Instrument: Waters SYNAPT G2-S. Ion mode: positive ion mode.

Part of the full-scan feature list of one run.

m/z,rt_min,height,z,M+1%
349.237,9.17,7.7e2,-,-
371.164,9.17,4.1e2,-,-
575.412,9.23,2.6e3,-,-
619.438,9.23,2.0e3,1,39
570.455,9.23,1.3e3,-,-
663.462,9.23,1.1e3,-,-
614.481,9.23,1.1e3,-,-
307.224,9.23,5.9e2,-,-
401.151,9.23,5.4e2,-,-
517.370,9.31,2.7e3,-,-
677.478,9.31,2.0e3,-,-
526.430,9.31,1.9e3,-,-
577.369,9.31,1.5e3,-,-
305.245,9.31,1.4e3,-,-
482.403,9.31,1.3e3,-,-
547.361,9.31,1.1e3,-,-
622.470,9.31,7.5e2,1,60
395.241,9.31,6.5e2,-,-
335.219,9.31,5.8e2,-,-
307.188,9.31,4.8e2,-,-
283.263,9.31,4.0e2,-,-
491.297,9.37,3.8e3,-,-
313.214,9.37,1.7e3,-,-
421.352,9.37,1.0e3,-,-
151.098,9.37,9.4e2,-,-
195.123,9.37,9.4e2,-,-
194.118,9.37,8.2e2,-,-
258.282,9.37,5.4e2,-,-
243.884,9.37,4.9e2,-,-
352.101,9.37,4.4e2,-,-
400.217,9.37,3.9e2,-,-
114.067,9.45,1.2e3,-,-
545.403,9.45,9.7e2,-,-
366.140,9.45,8.8e2,-,-
691.495,9.45,8.4e2,-,-
343.222,9.45,7.7e2,-,-
326.378,9.45,7.6e2,-,-
467.300,9.45,5.9e2,-,-
284.815,9.45,5.5e2,-,-
443.219,9.45,5.1e2,-,-
258.822,9.45,4.7e2,-,-
160.097,9.45,4.6e2,-,-
398.243,9.45,3.9e2,-,-
104.071,9.45,3.7e2,-,-
284.332,9.45,3.7e2,-,-
138.056,9.45,3.7e2,-,-
771.610,9.45,3.0e2,-,-
373.232,9.51,2.3e3,-,-
301.075,9.51,1.9e3,-,-
166.085,9.51,1.6e3,-,-
236.168,9.51,1.1e3,-,-
421.232,9.51,7.7e2,-,-
319.259,9.51,7.3e2,-,-
595.346,9.51,5.8e2,-,-
285.132,9.51,4.5e2,-,-
153.067,9.51,3.8e2,-,-
201.862,9.51,3.5e2,-,-
207.111,9.51,3.5e2,-,-
184.889,9.59,3.6e3,-,-
371.255,9.59,3.5e3,-,-
353.209,9.59,2.3e3,-,-
339.251,9.59,1.5e3,-,-
619.436,9.59,1.5e3,-,-
427.244,9.59,1.1e3,-,-
185.116,9.59,1.1e3,-,-
664.517,9.59,1.0e3,-,-
391.282,9.59,6.6e2,-,-
285.203,9.59,5.8e2,-,-
156.043,9.59,5.4e2,-,-
503.338,9.59,5.3e2,-,-
329.229,9.59,4.9e2,-,-
304.298,9.59,4.9e2,-,-
279.193,9.59,4.8e2,-,-
152.023,9.59,4.8e2,-,-
136.049,9.59,4.6e2,-,-
185.890,9.59,4.5e2,-,-
362.761,9.59,3.0e2,-,-
338.340,9.59,3.0e2,-,-
326.808,9.59,2.9e2,-,-
261.110,9.65,1.6e3,-,-
549.412,9.65,1.5e3,-,-
377.324,9.65,1.1e3,-,-
213.146,9.65,8.9e2,-,-
230.142,9.65,8.5e2,-,-
333.278,9.65,7.9e2,-,-
220.112,9.65,7.3e2,-,-
427.303,9.65,7.2e2,-,-
239.089,9.65,7.1e2,-,-
705.519,9.65,6.3e2,-,-
224.031,9.65,5.8e2,-,-
242.848,9.65,5.7e2,-,-
157.084,9.65,5.6e2,-,-
149.083,9.65,5.3e2,-,-
457.278,9.65,5.1e2,-,-
449.197,9.65,4.3e2,-,-
300.789,9.65,3.7e2,-,-
445.170,9.65,3.1e2,-,-
369.260,9.70,3.5e3,-,-
273.095,9.70,1.7e3,-,-
284.294,9.70,1.4e3,-,-
337.105,9.70,1.3e3,1,24
268.850,9.70,9.7e2,-,-
382.316,9.70,4.9e2,-,-
376.257,9.70,2.9e2,-,-
383.277,9.78,1.7e3,-,-
609.359,9.78,1.6e3,-,-
282.222,9.78,1.5e3,-,-
230.248,9.78,1.5e3,-,-
332.331,9.78,1.3e3,1,25
353.265,9.78,1.2e3,-,-
125.108,9.78,1.1e3,-,-
405.174,9.78,8.1e2,-,-
336.837,9.78,6.1e2,-,-
274.169,9.78,5.4e2,-,-
224.029,9.78,5.0e2,-,-
183.095,9.78,4.2e2,-,-
162.113,9.78,3.9e2,-,-
180.113,9.78,3.2e2,-,-
130.160,9.78,2.9e2,-,-
141.067,9.78,2.7e2,-,-
250.178,9.84,2.3e3,-,-
200.863,9.84,2.1e3,-,-
199.181,9.84,1.8e3,-,-
187.127,9.84,1.6e3,-,-
266.173,9.84,1.5e3,-,-
252.877,9.84,1.2e3,-,-
320.863,9.84,7.0e2,-,-
350.254,9.84,5.8e2,-,-
255.120,9.84,4.8e2,-,-
404.825,9.84,4.6e2,-,-
360.363,9.84,4.5e2,-,-
118.066,9.84,4.4e2,-,-
495.328,9.84,3.8e2,-,-
181.097,9.84,3.0e2,-,-
556.771,9.84,2.5e2,-,-
385.270,9.92,2.0e3,-,-
315.177,9.92,9.9e2,-,-
271.188,9.92,8.8e2,-,-
167.080,9.92,5.4e2,-,-
349.272,9.92,5.0e2,-,-
623.380,9.92,4.6e2,-,-
155.156,9.92,4.3e2,-,-
368.777,9.92,3.9e2,-,-
181.072,9.92,3.9e2,-,-
398.241,9.92,3.1e2,-,-
310.834,9.92,3.1e2,-,-
191.130,9.92,2.7e2,-,-
216.837,9.98,9.0e2,-,-
289.154,9.98,7.4e2,-,-
182.058,9.98,7.4e2,-,-
514.875,9.98,6.4e2,-,-
121.040,9.98,5.3e2,-,-
373.219,9.98,5.1e2,-,-
221.163,9.98,4.7e2,-,-
114.092,9.98,4.4e2,-,-
817.656,9.98,4.2e2,-,-
472.808,9.98,3.4e2,-,-
215.126,10.06,3.9e3,1,17
466.318,10.06,1.4e3,-,-
176.119,10.06,9.6e2,-,-
249.185,10.06,8.8e2,-,-
162.103,10.06,8.5e2,-,-
289.125,10.06,8.0e2,-,-
747.548,10.06,4.3e2,-,-
265.142,10.06,3.6e2,-,-
116.053,10.06,3.5e2,-,-
273.132,10.06,3.3e2,-,-
333.149,10.06,3.2e2,-,-
329.157,10.06,3.1e2,-,-
291.155,10.06,2.9e2,-,-
232.169,10.06,2.9e2,-,-
719.516,10.06,2.7e2,-,-
537.349,10.06,2.5e2,-,-
279.093,10.12,2.6e3,1,32
171.100,10.12,1.9e3,-,-
360.244,10.12,1.3e3,-,-
258.279,10.12,7.5e2,-,-
293.173,10.12,3.6e2,-,-
385.235,10.18,2.8e3,-,-
284.294,10.18,9.7e2,-,-
152.119,10.18,7.4e2,-,-
313.163,10.18,4.9e2,-,-
201.109,10.18,4.5e2,-,-
329.192,10.18,4.0e2,-,-
192.113,10.18,3.6e2,-,-
262.180,10.18,2.8e2,-,-
140.082,10.18,2.5e2,-,-
422.882,10.18,2.0e2,-,-
383.313,10.26,3.5e3,-,-
273.167,10.26,3.0e3,1,17
427.338,10.26,2.1e3,-,-
339.287,10.26,1.9e3,-,-
471.365,10.26,1.7e3,-,-
174.128,10.26,1.6e3,-,-
257.136,10.26,1.6e3,-,-
138.103,10.26,1.3e3,-,-
343.131,10.26,9.7e2,-,-
498.900,10.26,5.7e2,-,-
199.095,10.26,4.0e2,-,-
747.565,10.26,3.6e2,-,-
